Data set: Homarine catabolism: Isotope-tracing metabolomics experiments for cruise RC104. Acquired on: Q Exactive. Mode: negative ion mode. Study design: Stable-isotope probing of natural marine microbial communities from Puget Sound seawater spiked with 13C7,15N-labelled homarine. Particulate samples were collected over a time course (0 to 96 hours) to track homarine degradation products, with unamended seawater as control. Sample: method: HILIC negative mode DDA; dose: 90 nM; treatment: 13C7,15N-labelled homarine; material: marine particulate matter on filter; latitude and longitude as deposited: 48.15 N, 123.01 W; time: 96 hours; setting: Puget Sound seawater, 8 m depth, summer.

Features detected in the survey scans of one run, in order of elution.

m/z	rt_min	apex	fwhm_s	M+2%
145.0508	12.53	1.5e5	4	-
65.0132	12.53	1.2e5	6	-
105.0445	12.53	1.2e5	6	-
503.1613	12.53	1.1e5	37	-
106.0397	12.54	1.5e6	6	-
107.0350	12.54	4.1e5	6	-
91.0288	12.54	2.3e5	14	-
132.0555	12.54	2.0e5	11	-
61.0005	12.56	1.3e5	23	-
214.0809	12.56	1.2e5	13	-
193.0709	12.64	1.8e5	14	-
145.0508	12.80	1.5e5	14	-
171.0054	12.83	5.1e5	32	-
214.0807	12.83	1.3e5	10	-
88.0390	12.85	1.5e5	37	-
147.0287	12.85	1.2e5	29	-
117.0180	12.89	2.0e5	24	-
132.0290	12.93	9.7e5	30	-
415.1453	12.93	2.1e5	16	-
172.0092	12.97	1.2e5	27	-
145.0131	13.04	3.1e5	24	-
167.9962	13.06	1.8e5	29	-
145.0508	13.10	1.3e5	7	-
75.9933	13.12	2.6e5	14	-
101.0231	13.12	1.2e5	26	-
214.0807	13.18	1.3e5	14	-
75.9933	13.31	2.8e5	22	-
133.0130	13.50	4.8e5	30	-
214.0807	13.50	1.3e5	17	-
61.9870	13.61	1.6e6	10	-
61.0005	13.63	1.2e5	40	-
75.9932	13.66	2.9e5	37	-
61.0007	13.68	1.2e5	10	-
145.0508	13.75	1.4e5	24	-
61.9870	13.78	1.4e6	9	-
148.9608	13.78	3.2e5	168	-
214.0808	13.78	1.3e5	38	-
106.0397	13.92	1.6e6	55	-
145.0508	13.99	1.2e5	6	-
206.9517	14.05	1.2e5	103	-
140.9644	14.11	1.2e5	168	-
90.9700	14.18	1.8e6	173	-
75.9933	14.24	2.7e5	12	-
259.0220	14.24	1.3e5	27	-
61.9870	14.37	2.4e6	6	-
168.9802	14.39	1.6e5	5	-
97.9581	14.42	2.9e6	4	-
98.9654	14.44	5.9e5	10	-
136.9389	14.45	3.4e6	45	-
96.9407	14.45	7.6e5	5	-
96.9767	14.45	2.9e5	3	-
213.0714	14.45	1.4e5	44	-
96.9083	14.46	9.7e5	4	-
96.9418	14.46	7.4e5	3	-
61.0164	14.46	3.5e5	5	-
61.9981	14.46	1.8e5	5	-
61.0005	14.48	6.6e5	11	-
61.1148	14.48	4.9e5	6	-
217.8970	14.48	3.6e5	35	-
213.0742	14.48	3.0e5	173	-
115.0751	14.48	1.3e5	5	-
61.9951	14.49	7.0e6	42	-
62.9960	14.49	5.4e6	43	-
96.7123	14.49	1.2e6	6	-
97.0085	14.49	8.5e5	7	-
98.9652	14.49	8.5e5	4	-
61.0169	14.49	4.8e5	8	-
61.0364	14.49	2.2e5	6	-
61.0360	14.49	1.9e5	11	-
97.0039	14.49	1.8e5	5	-
194.2251	14.49	1.2e5	5	-
96.7127	14.51	1.6e6	16	-
97.2057	14.51	1.6e6	14	-
61.1150	14.51	6.5e5	9	-
138.9364	14.51	4.9e5	43	-
195.6316	14.51	2.2e5	17	-
96.9407	14.53	1.3e6	7	-
61.9960	14.53	6.9e5	36	-
218.9044	14.53	1.3e5	7	-
106.0397	14.55	2.3e6	10	-
83.0237	14.55	8.6e5	7	-
109.0394	14.55	7.3e5	10	-
96.9731	14.55	4.9e5	12	-
176.9966	14.55	4.6e5	14	-
65.0132	14.55	2.6e5	9	-
96.9526	14.57	3.8e6	18	-
414.8278	14.57	3.4e5	12	-
434.8132	14.57	2.3e5	5	-
174.9365	14.57	2.3e5	20	-
75.0074	14.57	2.2e5	26	-
214.0785	14.57	2.1e5	23	-
176.9160	14.58	1.6e6	21	-
107.0349	14.58	4.7e5	9	-
145.0509	14.58	3.3e5	9	-
642.8194	14.58	1.8e5	6	-
194.9770	14.58	1.6e5	23	-
96.9587	14.60	9.8e8	22	5
292.8947	14.60	2.3e6	14	-
390.8621	14.60	4.0e5	9	-
428.8087	14.60	3.8e5	8	-
294.8902	14.60	3.7e5	10	-
314.8764	14.60	3.7e5	16	-
625.7922	14.60	3.4e5	9	-
407.8882	14.60	3.3e5	9	-
213.0739	14.60	2.7e5	17	-
123.6653	14.60	1.5e5	5	-
216.8962	14.61	2.5e6	34	-
330.8415	14.61	1.6e6	23	-
232.8739	14.61	7.0e5	36	-
435.9195	14.61	5.6e5	14	-
81.9518	14.61	2.9e5	16	-
198.9267	14.61	2.4e5	16	-
194.9267	14.63	1.4e8	21	9
97.9581	14.63	7.9e6	14	-
195.9260	14.63	2.2e6	19	-
97.0085	14.63	1.2e6	7	-
216.9088	14.63	1.2e6	31	-
96.9435	14.63	6.4e5	8	-
96.9482	14.63	4.6e5	11	-
505.8553	14.63	4.1e5	9	-
332.8375	14.63	3.0e5	14	-
510.7983	14.63	2.6e5	15	-
214.0812	14.63	2.5e5	32	-
620.8497	14.63	1.8e5	17	-
123.6873	14.63	1.5e5	25	-
314.8641	14.64	7.2e6	22	17
96.9648	14.64	3.6e6	20	-
79.9560	14.64	2.2e6	19	-
97.0094	14.64	1.4e6	6	-
412.8313	14.64	1.1e6	18	-
96.8702	14.64	7.1e5	4	-
97.0480	14.64	4.8e5	13	-
100.9587	14.64	3.9e5	18	-
98.9482	14.64	2.0e5	12	-
194.2256	14.64	1.9e5	16	-
96.9766	14.66	1.5e6	9	-
61.0008	14.66	5.9e5	16	-
61.0171	14.66	5.4e5	9	-
107.9435	14.66	5.2e5	8	-
97.2066	14.66	4.1e5	9	-
198.9183	14.66	3.1e5	18	-
95.9509	14.66	2.4e5	19	-
317.8605	14.68	1.9e5	18	-
97.0472	14.69	3.5e5	20	-
218.8938	14.69	3.0e5	29	-
61.1153	14.69	3.0e5	9	-
84.0078	14.69	2.7e5	18	-
97.0265	14.69	2.3e5	21	-
61.0360	14.69	2.2e5	10	-
642.8188	14.69	1.9e5	4	-
96.9410	14.70	1.6e6	12	-
96.8696	14.70	6.5e5	8	-
96.9737	14.70	5.6e5	14	-
96.9440	14.70	3.8e5	25	-
98.9653	14.74	1.2e6	4	-
138.9347	14.74	1.9e5	38	-
96.9768	14.78	8.3e5	7	-
61.9870	14.80	3.2e6	27	-
98.9653	14.80	1.1e6	3	-
93.0332	14.82	1.5e5	8	-
91.0288	14.83	2.6e5	10	-
97.0481	14.83	2.0e5	4	-
255.2326	14.83	1.4e5	46	-
96.7127	14.84	1.0e6	4	-
61.1150	14.84	6.3e5	5	-
213.0740	14.84	1.7e5	8	-
154.9051	14.84	1.2e5	19	-
152.9165	14.86	9.7e5	43	-
98.9654	14.86	9.6e5	18	-
118.9408	14.88	5.8e5	24	-
137.9396	14.89	3.8e5	12	-
61.0008	14.91	5.1e5	9	-
218.8939	14.91	2.1e5	8	-
96.9486	14.91	1.7e5	4	-
96.9087	14.93	4.8e5	10	-
68.0129	14.93	2.2e5	11	-
61.1151	14.94	4.3e5	4	-
96.9083	14.94	3.7e5	5	-
81.0445	14.94	2.2e5	192	-
131.0351	14.94	1.5e5	10	-
96.9472	14.94	1.2e5	6	-
134.0348	14.98	1.4e5	7	-
120.0555	14.98	1.3e5	8	-
106.0397	14.99	2.8e6	7	-
83.0238	14.99	7.9e5	7	-
109.0394	14.99	6.1e5	7	-
107.0350	14.99	6.0e5	7	-
103.9976	14.99	5.1e5	31	-
91.0288	14.99	4.1e5	7	-
92.0240	14.99	3.3e5	4	-
132.0555	14.99	2.9e5	9	-
65.0132	14.99	2.2e5	11	-
122.0348	14.99	2.0e5	7	-
145.0509	14.99	2.0e5	7	-
136.0504	14.99	2.0e5	8	-
148.0505	14.99	2.0e5	7	-
105.0445	14.99	1.9e5	7	-
163.0616	14.99	1.7e5	7	-
82.0397	14.99	1.7e5	12	-
123.0552	14.99	1.6e5	8	-
150.0662	14.99	1.2e5	6	-
121.0507	14.99	1.2e5	7	-
61.0167	15.06	2.9e5	6	-
96.9084	15.06	2.6e5	6	-
137.9397	15.06	2.5e5	9	-
61.1151	15.10	1.7e5	6	-
88.9867	15.12	1.5e5	10	-
191.0189	15.14	1.1e5	10	-
61.0008	15.17	1.2e5	6	-
214.0808	15.24	1.1e5	10	-
98.9655	15.39	3.6e5	31	-
214.0807	15.43	1.2e5	5	-
214.0808	15.58	1.1e5	10	-
214.0806	15.68	1.1e5	5	-
61.9870	15.70	1.0e6	5	-
145.0508	15.73	1.2e5	9	-
145.0508	15.79	1.5e5	5	-
136.0505	15.79	1.3e5	18	-
214.0805	15.85	1.2e5	29	-
75.9933	15.88	2.8e5	233	-
61.9870	16.08	1.0e6	23	-
214.0809	16.10	1.2e5	16	-
98.9655	16.15	2.5e5	21	-
61.9870	16.19	9.2e5	5	-
61.9870	16.25	9.9e5	15	-
83.0237	16.27	5.3e5	31	-
82.0285	16.27	1.5e5	24	-
214.0808	16.46	1.2e5	13	-
214.0808	16.60	1.2e5	9	-
61.9953	16.71	1.3e6	5	-
132.0555	16.71	2.7e5	40	-
145.0508	16.71	2.1e5	34	-
122.0347	16.71	1.4e5	15	-
92.0241	16.73	1.7e5	40	-
61.9870	16.81	9.6e5	14	-
214.0809	16.88	1.3e5	21	-
98.9655	17.01	3.1e5	71	-
116.9273	17.05	1.6e5	43	-
61.0007	17.07	1.1e5	13	-
61.9870	17.11	9.3e5	32	-
61.0005	17.26	1.2e5	14	-
214.0809	17.30	1.4e5	18	-
61.9870	17.55	9.2e5	28	-
214.0804	17.61	1.2e5	8	-
214.0809	17.70	1.3e5	12	-
76.9900	17.83	3.2e5	298	-
214.0805	17.93	1.2e5	10	-
94.9917	18.00	1.9e5	77	-
145.0508	18.09	2.0e5	54	-
61.9870	18.21	9.6e5	35	-
214.0806	18.21	1.5e5	12	-
98.9655	18.23	1.7e5	59	-
214.0807	18.34	1.3e5	25	-
61.0006	18.38	1.4e5	23	-
61.9951	18.51	1.6e6	13	-
98.9655	18.57	1.3e5	13	-
61.0006	18.79	1.3e5	15	-
98.9655	18.79	1.3e5	6	-
131.0351	19.07	1.2e5	37	-
214.0807	19.15	1.3e5	23	-
214.0808	19.32	1.1e5	19	-
75.9933	19.37	2.6e5	39	-
173.1034	19.41	1.3e5	41	-
61.9870	19.45	8.0e5	41	-
61.0005	19.47	1.4e5	11	-
214.0806	19.63	1.1e5	11	-
61.0007	19.66	1.2e5	10	-
131.0351	19.79	1.6e5	7	-
61.0007	19.82	1.2e5	7	-
214.0798	19.84	1.2e5	12	-
61.0167	19.94	1.2e5	6	-
132.0555	20.01	4.1e5	57	-
122.0347	20.01	2.5e5	17	-
136.0504	20.01	2.4e5	27	-
131.0351	20.01	1.7e5	17	-
214.0808	20.05	1.1e5	14	-
76.9900	20.07	3.1e5	21	-
61.0008	20.16	1.1e5	12	-
214.0808	20.18	1.2e5	10	-
75.9933	20.20	2.7e5	44	-
61.9870	20.27	6.9e5	5	-
214.0801	20.35	1.2e5	7	-
61.9870	20.37	7.3e5	23	-
96.9587	20.46	1.4e6	5	-
75.9932	20.55	2.4e5	7	-
96.9587	20.65	7.6e5	5	-
61.0005	20.68	1.3e5	20	-
214.0804	20.68	1.2e5	21	-
134.9807	20.74	1.9e5	432	-
131.0351	20.79	1.3e5	13	-
131.0351	20.96	1.8e5	20	-
82.0397	20.96	1.6e5	156	-
213.0742	20.98	2.4e5	517	-
214.0805	20.98	1.7e5	24	-
61.0005	20.98	1.5e5	6	-
61.0166	21.00	1.2e5	10	-
150.0662	21.04	1.3e5	26	-
62.9960	21.09	1.8e6	272	-
61.9870	21.09	8.2e5	21	-
121.0507	21.11	1.9e5	19	-
61.0007	21.11	1.5e5	15	-
61.9870	21.18	7.6e5	18	-
61.0005	21.18	1.6e5	10	-
61.0167	21.23	1.1e5	15	-
61.0170	21.26	1.4e5	6	-
214.0809	21.26	1.4e5	27	-
131.0351	21.30	1.6e5	19	-
132.0555	21.47	4.3e5	34	-
61.9870	21.49	7.0e5	17	-
61.0006	21.52	1.4e5	14	-
61.0005	21.58	1.3e5	8	-
61.0005	21.71	1.3e5	7	-
61.9870	21.73	6.5e5	14	-
132.0555	22.03	4.7e5	53	-
68.0128	22.03	4.0e5	41	-
95.0237	22.03	2.4e5	63	-
131.0351	22.03	1.8e5	32	-
61.0007	22.03	1.3e5	15	-
214.0805	22.09	1.1e5	37	-
61.9870	22.20	6.5e5	21	-
61.0004	22.20	1.3e5	9	-
131.0351	22.26	1.8e5	8	-
61.9870	22.37	6.6e5	11	-
61.0006	22.42	1.3e5	13	-
61.9870	22.50	6.4e5	6	-
132.0555	22.66	4.4e5	30	-
131.0351	22.66	1.9e5	34	-
75.9932	22.68	2.9e5	129	-
61.0005	22.78	1.4e5	10	-
255.2326	22.85	1.6e5	5	-
75.9932	22.87	3.0e5	8	-
61.9870	22.91	6.5e5	24	-
61.0168	22.93	1.5e5	7	-
94.9917	22.96	5.5e5	233	-
98.0234	22.98	2.3e5	34	-
131.0351	22.98	2.0e5	10	-
190.9740	23.09	2.0e5	399	-
61.9870	23.13	5.8e5	18	-
96.9684	23.15	3.3e5	87	-
61.0006	23.17	1.7e5	28	-
132.9831	23.19	9.7e5	421	-
133.9839	23.19	2.4e5	62	-
65.0132	23.22	4.8e5	36	-
148.9607	23.22	4.6e5	393	-
74.9925	23.24	3.0e6	521	16
134.9807	23.24	2.4e5	58	-
132.0555	23.28	5.9e5	28	-
90.9700	23.36	2.6e6	521	-
61.1149	23.36	1.2e5	11	-
206.9517	23.40	1.4e5	366	-
190.9740	23.42	1.5e5	7	-
61.0167	23.47	1.6e5	6	-
61.0004	23.52	1.5e5	7	-
100.0026	23.56	1.3e5	16	-
172.9759	23.58	1.4e5	24	-
61.0006	23.64	2.2e5	9	-
61.0166	23.65	1.2e5	8	-
61.1149	23.67	2.1e5	13	-
156.9421	23.69	6.6e5	41	-
142.9620	23.69	1.8e5	33	-
151.0502	23.69	1.5e5	24	-
114.9850	23.69	1.3e5	26	-
176.0456	23.73	1.3e5	23	-
140.9644	23.75	1.4e6	36	-
61.0005	23.77	2.7e5	10	-
101.0343	23.79	1.8e5	25	-
176.0455	23.80	1.7e5	4	-
97.0394	23.82	8.4e5	23	-
181.9580	23.84	2.0e5	36	-
61.1149	23.86	2.7e5	12	-
182.9547	23.86	2.4e5	39	-
61.0359	23.86	1.3e5	23	-
61.0007	23.87	3.5e5	7	-
248.9270	23.90	1.6e5	38	-
180.9572	23.91	1.6e6	48	-
246.9295	23.91	1.1e6	61	-
61.0167	23.91	2.0e5	15	-
222.9143	23.96	4.2e5	43	-
61.0004	23.96	4.1e5	10	-
61.0183	23.96	1.5e5	7	-
65.0132	23.97	2.3e6	21	-
262.9072	23.99	3.4e5	48	-
247.9300	23.99	1.5e5	21	-
312.9015	24.03	5.3e5	45	-
434.8430	24.06	1.3e5	49	-
176.0456	24.07	2.3e5	15	-
96.9870	24.09	1.8e6	19	-
61.0167	24.09	4.6e5	4	-
100.9979	24.09	4.1e5	5	-
286.9222	24.09	3.6e5	65	-
168.0769	24.09	1.2e5	15	-
196.9349	24.10	1.1e5	42	-
95.0237	24.12	1.5e6	28	-
122.0347	24.14	2.1e6	36	-
123.0187	24.14	6.7e5	26	-
207.0881	24.15	1.1e5	13	-
61.0006	24.19	4.7e5	8	-
61.0362	24.19	1.6e5	14	-
101.0230	24.19	1.1e5	39	-
137.0345	24.21	9.8e5	32	-
